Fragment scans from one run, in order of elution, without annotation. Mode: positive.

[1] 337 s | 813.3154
417.1867 46
399.2309 49
365.1332 41
337.1024 62
311.2085 57
252.1819 56
251.1731 100
209.1317 65
195.1168 67
182.0911 41
169.1059 51
159.0994 44
129.0678 79
128.0585 49

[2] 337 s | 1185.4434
1182.5548 49
1181.5536 42
1067.4707 38
1066.4423 48
1065.4561 78
1007.4591 45
1005.4273 100
825.3556 41
564.3134 41
443.2557 74
283.1443 41
180.0899 46
117.0756 34
95.0484 50

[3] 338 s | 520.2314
507.4910 14
480.4827 19
369.1315 13
323.1454 12
265.1009 12
221.1168 32
184.0792 12
177.0903 12
164.0791 13
163.0745 100
149.0219 19
118.0918 12
117.0894 38
105.0325 71

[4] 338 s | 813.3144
810.4619 69
732.3398 71
520.3148 76
513.2396 69
453.2204 67
393.2065 100
251.1756 81
176.0732 67
170.1070 71
169.0996 64
149.0979 67
129.0662 98
118.0738 67
111.0439 83

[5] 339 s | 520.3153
507.4977 17
503.3334 12
502.3258 21
498.4920 12
369.1273 20
365.1371 12
221.1144 16
184.0715 91
164.0748 21
163.0741 100
124.9975 45
117.0886 26
104.1048 40
98.9810 14

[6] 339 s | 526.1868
473.3621 100
431.6640 83
393.1684 73
373.2010 93
338.1096 83
261.1102 90
217.1494 80
207.2116 70
175.1010 77
157.0797 70
137.0577 90
135.0795 73
105.0350 83
91.0549 83

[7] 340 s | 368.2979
366.2033 9
366.1366 100
365.1389 7
336.1931 6
308.2625 6
307.6729 7
307.2591 9
249.1306 5
227.1177 5
220.2108 6
209.1480 6
200.0849 6
171.1335 8
106.0847 5

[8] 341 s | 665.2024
655.8537 7
589.8013 6
547.3321 6
438.2028 6
365.1335 11
353.1248 8
353.0757 8
352.1176 21
351.1174 100
338.1042 14
337.1020 49
323.1870 7
159.1156 6
91.0530 7

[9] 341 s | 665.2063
663.2731 9
634.8290 7
414.2550 8
378.2304 7
366.1382 8
365.1339 30
353.1244 6
353.0791 9
352.1212 34
351.1186 100
338.1048 17
337.1032 55
335.6759 7
250.9983 6

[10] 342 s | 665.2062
663.4056 5
663.3218 4
615.4330 4
513.6700 4
395.2885 4
395.2608 4
365.1363 5
353.1211 6
352.1226 16
351.1177 100
339.1113 7
338.1055 21
337.1007 63
121.0653 3

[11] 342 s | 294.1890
277.2098 100
274.1695 61
237.2274 61
231.8947 72
197.1263 64
191.1567 61
173.1388 72
173.0813 81
150.1291 58
141.0857 64
141.0692 69
135.1189 56
121.1615 61
107.0825 61

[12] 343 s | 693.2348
609.2881 4
534.2391 5
367.1418 9
367.0844 5
366.1350 31
365.1328 100
352.1210 17
351.1177 38
338.1098 5
337.1016 4
325.1918 5
251.1589 4
212.9810 5
123.1082 4

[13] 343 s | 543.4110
507.4927 2
499.0008 3
498.4897 4
337.0984 3
274.2221 4
273.2227 14
272.2200 100
90.0550 3

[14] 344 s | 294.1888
277.2136 74
277.1808 53
267.1907 85
265.2187 53
256.0886 57
251.1927 55
209.1164 51
195.0965 49
193.1188 60
177.1591 64
153.0296 100
149.0591 49
123.1104 55
99.0626 53

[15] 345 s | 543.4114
507.5285 10
507.4873 8
498.4910 5
387.8058 5
337.1014 8
294.2021 5
274.2233 6
273.2233 8
272.2189 100
266.1665 5
247.9396 5
201.1437 5
175.1460 5
109.1019 8

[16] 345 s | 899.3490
897.4273 68
818.3821 78
578.2988 64
539.2386 80
479.2277 70
337.2140 100
316.1867 68
279.1993 72
277.1921 84
193.1022 92
180.0873 76
155.0853 100
131.0833 72
117.0656 72

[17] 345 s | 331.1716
328.1779 3
314.6977 4
313.2814 3
313.1301 3
272.2142 4
249.2289 3
235.1698 3
187.0284 4
179.0004 3
150.0620 15
149.0577 100
129.0549 3
106.0355 3
105.0313 22

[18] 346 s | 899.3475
897.3713 49
819.3881 45
748.3203 42
540.2617 51
479.2357 82
419.2103 52
337.2181 100
301.2137 45
220.1252 42
177.0903 45
155.0841 42
131.0842 69
129.0695 57
91.0524 60

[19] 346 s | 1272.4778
1212.5083 50
1211.4973 37
1153.4985 46
1152.4797 40
1151.4987 100
1092.4606 51
1091.4646 59
1033.4530 35
1031.4355 35
851.3757 34
421.1950 32
277.1600 37
195.1116 32
119.0805 39

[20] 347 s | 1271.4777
1267.5760 49
1213.5254 58
1211.5117 100
1152.4819 64
1151.4768 88
1093.4750 75
1091.4692 97
1032.4236 49
971.4294 52
914.4252 51
911.4149 49
851.3792 70
589.3089 51
337.1122 71

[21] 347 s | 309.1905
307.0921 16
292.1972 26
291.1931 100
273.1810 15
263.1960 21
246.1863 8
245.1867 11
201.1098 12
193.1201 8
165.0867 23
153.0899 11
151.1103 12
135.0795 7
109.0306 13

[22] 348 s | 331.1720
329.2018 4
297.1797 3
295.1815 3
289.1482 5
287.1954 3
278.2135 3
276.9515 3
221.1499 3
156.9974 3
150.0614 14
149.0577 100
118.0025 5
106.0348 3
105.0311 39

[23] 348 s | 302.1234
284.1543 5
277.1599 8
246.9981 5
223.1264 6
197.1233 7
196.1281 6
175.1457 7
165.0804 7
164.0768 16
163.0732 100
128.1373 5
119.0870 5
105.0325 25
95.0863 7

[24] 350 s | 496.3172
478.3245 50
407.2236 29
378.0407 35
311.2846 28
300.1552 30
261.1064 29
233.1193 33
228.0444 36
184.0706 100
177.0876 28
168.1111 27
166.0603 42
120.9908 27
104.1048 57

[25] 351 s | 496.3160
478.3525 47
478.3200 57
462.0884 53
428.7363 49
365.1296 60
302.1530 51
261.1036 58
253.1225 47
252.1428 51
192.0648 49
184.0701 100
183.1013 58
104.1048 94
95.0844 49

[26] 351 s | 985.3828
981.4805 70
805.3713 57
746.3148 52
745.3177 63
685.3204 52
626.3021 76
505.2456 52
303.2091 81
235.1454 51
221.1254 57
149.0931 58
145.0985 64
129.0690 100
105.0675 63

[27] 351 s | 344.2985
327.0818 4
321.8553 5
298.1334 5
287.8529 4
283.2610 5
271.9321 4
251.0454 4
165.0821 7
164.0753 13
163.0733 100
161.0944 7
119.0502 4
106.0362 11
105.0320 38

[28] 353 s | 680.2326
519.3269 2
517.7333 2
470.2056 2
387.2422 2
367.1442 4
366.1365 20
365.2768 4
365.1331 100
339.0969 4
338.1060 13
337.1017 58
243.0937 2

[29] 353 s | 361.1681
358.2482 2
287.1383 2
280.1636 2
271.1622 3
263.0876 2
222.1268 2
183.1444 3
165.0820 3
164.0766 11
163.0731 100
163.0128 2
129.9917 3
106.0341 6
105.0314 30

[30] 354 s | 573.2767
555.2913 19
537.2914 12
393.2333 11
367.1461 10
366.1343 16
365.1337 65
337.1009 29
314.2769 39
313.2711 100
265.1556 13
262.1082 10
261.1056 15
155.0100 10
137.1276 12

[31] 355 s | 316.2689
298.2734 16
256.2301 10
255.2297 61
247.2078 5
177.0929 5
150.0614 7
149.0584 85
123.1127 4
107.0896 8
106.0846 100
106.0378 5
105.9458 6
105.0323 25
88.0747 5

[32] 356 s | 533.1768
531.3578 2
521.1437 4
504.1374 9
503.1357 31
399.1079 3
364.1220 4
363.1277 13
362.1262 100
359.0785 3
197.0084 3
163.0735 12
105.0320 14

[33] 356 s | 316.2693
301.6937 5
300.1612 5
255.2369 6
245.2330 5
197.0063 5
177.0912 7
156.0077 5
150.0622 15
149.0573 100
107.0866 4
106.0852 11
106.0389 5
105.0317 17
75.1046 4

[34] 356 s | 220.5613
218.0701 9
215.0213 20
212.9172 10
210.0577 18
209.0613 67
204.0586 9
200.0584 14
198.0150 8
197.0120 26
195.0445 11
179.0014 21
106.0360 10
105.0315 100
91.0493 8

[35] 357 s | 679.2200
367.1363 2
366.1375 13
365.1338 60
339.1031 4
338.1053 14
337.1026 100

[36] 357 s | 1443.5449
1385.5938 55
1384.5764 83
1383.5907 90
1325.5673 45
1324.5864 100
1323.5659 81
1263.5298 47
701.3781 47
581.3246 59
504.2956 43
484.7546 48
374.0737 47
339.2048 43
325.1971 57

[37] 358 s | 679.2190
677.3893 4
676.4030 3
571.3205 2
521.2542 2
383.1256 3
367.1431 7
366.1387 23
365.1330 100
339.1071 5
338.1061 10
337.1635 2
337.1024 69
335.2242 4
145.1040 3

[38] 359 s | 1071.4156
1069.4424 85
1067.4969 56
989.4358 58
892.8447 58
772.3795 56
711.3303 100
651.3090 92
591.2893 60
531.2679 75
450.2625 60
311.1982 92
197.1328 54
183.1109 63
107.0816 79

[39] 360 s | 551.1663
386.1356 2
385.1213 3
343.1039 3
341.1020 6
194.0873 5
193.0834 45
151.0659 3
150.0611 9
149.0579 100
106.0351 5
105.0321 29

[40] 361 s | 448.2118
431.2010 9
428.1720 8
386.7297 10
293.1764 8
221.1347 11
198.0455 6
175.0273 7
163.0728 100
155.1024 7
150.0602 11
149.0574 38
124.0762 6
119.0870 7
105.0322 54

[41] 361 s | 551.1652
527.0026 13
518.9913 7
453.2838 6
375.1200 7
341.0999 31
194.0888 15
193.0833 63
189.0458 7
163.0723 13
151.0596 9
150.0628 9
149.0569 100
105.0315 33
97.0603 6

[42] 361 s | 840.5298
824.5613 57
823.5325 68
680.3652 53
586.7438 57
321.2027 53
315.0539 55
277.2168 100
233.1863 75
223.2036 51
199.1410 55
182.1072 45
154.0741 47
124.0851 51
98.0343 60

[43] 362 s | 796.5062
794.5118 41
794.3101 34
793.4810 43
780.5190 77
779.5209 100
375.1893 50
336.1383 32
259.1552 36
233.1871 57
147.0788 55
133.0858 35
129.0707 34
121.1023 35
121.0608 32

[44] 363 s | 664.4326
648.4347 23
647.4260 45
603.4069 30
367.1401 50
366.1358 31
365.1359 100
339.2403 45
338.2098 26
233.1871 34
225.0818 25
179.1148 23
177.1247 24
163.0758 34
133.0987 23

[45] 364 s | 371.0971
369.1121 8
368.1428 5
310.0967 7
309.0941 8
301.0542 5
293.0274 7
237.0067 4
235.0015 4
191.0049 4
167.0142 4
164.0761 9
163.0734 100
106.0352 6
105.0320 98

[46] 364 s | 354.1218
323.0870 10
293.1150 28
293.0437 12
281.0995 10
263.0876 18
253.0750 9
238.0659 13
221.0627 9
213.0476 10
201.0366 9
164.0785 14
163.0734 68
106.0380 10
105.0303 100

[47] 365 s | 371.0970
369.1160 9
368.1445 8
357.0388 5
309.0955 9
293.0299 5
253.0076 5
214.9898 5
209.0230 4
181.0126 6
164.0772 12
163.0736 100
163.0062 5
106.0347 7
105.0317 87

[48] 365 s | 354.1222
303.0652 20
294.1164 20
293.1177 20
254.1072 19
242.0922 22
211.1598 20
203.0554 20
199.0402 20
165.0138 19
163.0727 88
145.0630 19
136.0796 22
106.0358 29
105.0306 100

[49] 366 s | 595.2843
577.3006 13
473.2722 12
402.2211 18
401.2124 73
378.1943 24
377.1928 66
274.1699 10
273.1671 44
201.1109 13
178.0905 11
177.0890 100
123.0409 9
111.0426 24
105.0319 60

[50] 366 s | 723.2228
399.2232 4
394.2060 3
384.1145 3
383.1073 14
382.1127 35
381.1077 100
379.1491 8
377.2665 3
366.1309 5
365.1347 7
227.1716 3
204.0273 3
160.9859 3
114.1046 3

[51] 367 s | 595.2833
577.2975 17
473.2711 22
402.2172 10
401.2138 50
378.1957 14
377.1946 52
274.1701 10
273.1673 45
201.1105 27
178.0933 10
177.0890 100
163.0737 19
111.0404 10
105.0321 18

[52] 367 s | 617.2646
581.2023 57
471.3269 66
447.2427 55
437.2252 64
429.0945 55
335.2932 57
332.1661 57
268.0739 64
201.1409 55
191.1786 55
190.1299 55
177.0903 66
163.0752 52
105.0315 100

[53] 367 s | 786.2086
463.1073 30
462.1064 100
445.0988 22
444.0939 94
340.0642 15
327.1234 9
322.0583 10
197.0089 11
178.9986 14
163.0761 27
160.9884 8
107.0866 8
105.0327 26
91.0511 13

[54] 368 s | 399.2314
334.0059 8
319.2639 8
300.1588 13
299.1602 82
271.1230 9
255.1328 12
243.1017 9
200.0728 11
199.0707 92
163.0738 100
143.0074 8
105.0322 31
101.0910 14
98.9848 13

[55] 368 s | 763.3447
437.0813 8
436.0915 4
435.0845 11
422.2331 16
421.2296 100
417.0741 5
366.1377 4
365.1309 13
321.1398 6
221.0520 6
215.0148 4
203.0381 3
197.0101 8
105.0324 5

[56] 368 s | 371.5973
369.1267 5
355.0755 4
311.0439 4
310.0979 11
309.0960 12
295.0450 8
295.0219 4
253.0158 6
221.1135 4
168.9887 6
164.0751 15
163.0736 93
106.0359 8
105.0319 100

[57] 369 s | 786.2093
612.3513 8
485.1098 9
463.1070 22
462.1066 100
445.0975 20
444.0949 85
381.0999 8
365.1352 16
322.0586 8
197.0058 9
178.9984 20
163.0724 24
160.0438 8
105.0312 23

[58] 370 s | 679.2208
367.1399 2
366.1373 21
365.1335 100
338.1069 9
337.1023 40

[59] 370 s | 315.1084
313.1610 7
263.2374 5
259.1264 5
245.2216 4
189.1607 4
179.1390 5
177.0863 8
171.1016 4
165.1673 4
154.1581 5
150.0623 7
149.0579 100
116.1118 4
105.0317 31

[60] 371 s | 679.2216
367.1396 6
366.1357 25
365.1333 100
338.1060 12
337.1017 45

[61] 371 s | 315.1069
313.1592 16
279.2367 7
180.1460 8
178.0945 10
177.0885 11
153.1157 7
150.0607 25
149.1343 7
149.0931 8
149.0577 100
145.0952 7
143.1072 8
137.0950 7
105.0317 42

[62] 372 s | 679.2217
366.1364 24
365.1333 100
339.1125 5
338.1039 10
337.1978 4
337.1025 55
319.1919 3

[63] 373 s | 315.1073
313.1629 15
263.2335 14
261.0598 7
245.2244 14
225.1772 7
221.2197 7
177.0899 22
176.1470 7
150.0604 23
149.0581 100
121.0236 7
106.0360 8
105.0322 37
97.0976 7

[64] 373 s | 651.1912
649.3810 8
648.9218 6
497.1813 5
365.1380 8
339.1063 9
338.1043 33
337.2007 12
337.1644 5
337.1017 100
319.1936 8
307.1486 8
298.2500 5
269.1850 8
174.1368 5

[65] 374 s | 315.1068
313.1562 9
283.0562 7
281.1328 7
280.1270 7
193.1657 7
177.0874 10
153.0911 7
151.1075 7
150.0595 14
149.0580 100
123.9279 6
119.0154 7
106.0378 9
105.0327 50

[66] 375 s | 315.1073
313.1620 5
277.2097 3
265.1750 3
247.0889 3
245.2254 4
201.0902 3
177.0891 10
166.7964 3
165.1239 3
150.0612 11
149.8539 3
149.0583 100
105.0319 17
96.9938 3

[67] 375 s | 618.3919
600.4140 27
439.3593 27
438.3547 62
365.1353 18
339.1035 11
338.1086 19
337.1010 100
261.1113 10
223.1235 10
197.0369 11
164.0781 18
138.0898 20
126.0819 9
120.0792 15

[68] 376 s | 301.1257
297.0591 80
291.1883 59
259.2416 51
254.2560 54
245.0758 80
217.1443 51
177.0903 100
155.1124 68
137.0251 51
125.0548 59
117.9572 59
111.1151 56
105.0372 63
103.0759 56

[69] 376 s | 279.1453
263.2344 4
255.0587 3
254.9095 3
245.2218 7
239.0454 3
185.0948 3
181.1199 3
151.0267 3
150.0253 14
149.0213 100
147.1142 3
143.1024 3
125.1326 3
121.0273 10

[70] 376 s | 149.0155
122.0322 19
121.0268 82
106.0419 17
105.0320 100
93.0328 21
91.0492 15

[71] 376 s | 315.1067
313.1628 7
279.2263 5
257.0088 5
255.0587 5
216.1142 5
216.0178 5
177.0939 6
163.0787 7
151.0659 6
150.0630 15
149.0588 100
129.0255 4
106.0382 9
105.0309 27

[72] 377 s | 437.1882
335.1129 17
316.1461 18
307.1369 100
301.1373 31
298.0683 28
297.0615 83
279.0534 48
271.0827 15
261.0406 48
253.0719 30
240.9984 27
235.0633 40
222.9921 29
195.0112 18

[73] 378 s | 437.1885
353.1255 21
335.1138 18
315.0747 20
307.1357 47
298.0639 17
297.0607 100
279.0517 39
271.0844 21
261.0404 27
253.0726 21
235.0603 36
204.9771 23
195.0128 18
186.0054 17

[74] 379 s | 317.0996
315.0611 11
301.1422 20
298.0602 14
297.0587 10
288.1093 9
279.0514 11
204.0204 11
195.0104 15
177.0880 13
160.9859 9
150.0612 24
149.0579 100
106.0330 13
105.0319 51

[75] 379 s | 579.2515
577.3228 6
528.3682 3
461.7549 3
371.2462 4
358.2029 3
337.1050 4
302.1432 26
301.1963 3
301.1386 100
297.2517 3
276.9977 3
227.1281 3
167.1046 3
102.0510 3

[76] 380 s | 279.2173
235.0659 4
205.0849 7
198.9586 4
195.1352 4
169.1153 4
160.1166 4
150.0253 18
149.0214 100
137.1298 4
127.1444 4
127.1085 6
123.1148 5
121.0266 18
93.0673 4

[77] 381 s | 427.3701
411.3436 6
404.1719 6
341.0330 6
331.1449 6
325.3255 28
324.3241 100
285.1739 6
277.1499 6
178.1182 7
177.1114 8
175.1457 6
147.9808 5
141.1257 6
131.9825 6

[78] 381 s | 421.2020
398.0957 7
343.2660 9
342.2692 18
341.2642 100
339.2292 5
282.0702 5
239.1499 6
163.0726 9
153.1230 5
150.0291 8
141.1120 9
137.1299 5
135.0795 5
109.0604 5

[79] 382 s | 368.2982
366.1368 77
365.1296 7
350.3038 14
345.2054 6
327.2745 4
307.2581 11
292.2343 4
244.0984 8
243.0946 5
218.0829 4
187.1318 4
142.0793 5
121.1046 5
106.0842 100

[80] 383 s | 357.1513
355.2760 10
319.2274 4
315.0699 5
221.1183 4
185.1408 4
177.0863 19
164.0728 4
163.0730 100
155.0035 4
142.1338 4
119.0483 13
117.0370 4
105.0313 29
91.0531 4

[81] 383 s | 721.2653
706.4767 14
705.4740 10
381.1559 13
380.1566 21
379.1485 100
377.1922 11
366.1331 24
365.1323 95
277.2130 8
177.0877 14
167.0816 8
161.0918 8
137.0601 9
135.1188 8

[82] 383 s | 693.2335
690.4911 9
513.4040 9
381.1521 9
380.1523 44
379.1484 100
376.2556 9
365.1395 20
338.1111 12
337.1025 46
336.1421 9
258.1672 8
221.1382 9
149.0542 9
133.0870 9

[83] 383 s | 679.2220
677.3488 3
662.4460 4
661.4554 8
379.1459 7
366.1378 45
365.1341 100
357.2318 3
338.1043 9
337.1029 49
271.2604 3
247.2012 4
221.1336 4
160.1268 3
106.0358 3

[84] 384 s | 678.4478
663.4639 3
661.4464 7
597.3237 2
379.1516 3
367.1393 4
366.1372 17
365.1324 100
338.1084 6
337.1019 50
221.1342 3
175.0966 2
163.0753 2
127.0369 2
121.0608 3

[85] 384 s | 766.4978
750.4977 58
749.5029 100
620.2263 42
366.1320 44
362.1876 40
248.2027 40
247.1388 39
221.0406 45
195.1187 39
181.1026 40
150.1047 39
145.0737 40
135.0805 39
97.0663 44

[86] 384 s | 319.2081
301.1309 81
183.1713 49
171.0314 40
150.0608 100
119.0914 53
107.0804 40
105.0309 55

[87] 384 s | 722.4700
707.4733 12
706.4772 22
705.4736 31
679.2651 11
445.1099 15
381.1140 12
380.1598 17
379.1485 100
367.1421 13
366.1368 27
365.1355 52
247.2028 12
181.0828 10
177.1096 23

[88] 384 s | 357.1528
355.2755 10
355.1691 4
280.2335 3
240.0979 3
189.0377 4
177.0882 17
164.0756 3
163.0732 100
153.0936 4
148.9523 3
132.9689 3
119.0849 4
119.0467 12
105.0320 17

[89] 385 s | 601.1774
599.5463 19
422.3555 28
383.2020 18
366.1333 18
365.1330 100
337.1051 25
319.2236 31
309.2372 17
301.1378 25
261.1084 19
194.0856 29
150.0651 22
149.0613 22
105.0321 22

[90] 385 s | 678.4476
662.4461 5
661.4536 15
379.1485 7
367.1356 4
366.1368 26
365.1337 100
339.1067 6
338.1054 11
337.1041 50
243.1468 4
163.1042 5
149.0931 5
121.0652 6
107.0475 5

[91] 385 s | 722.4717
707.4797 16
706.4782 27
705.4819 26
381.1545 21
380.1534 43
379.1500 100
367.1401 18
365.1343 60
291.2216 14
184.0711 35
177.1080 21
145.0989 18
133.0836 14
131.0661 15

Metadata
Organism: Homo sapiens
Mass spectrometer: maXis
Material: skin swab
Project: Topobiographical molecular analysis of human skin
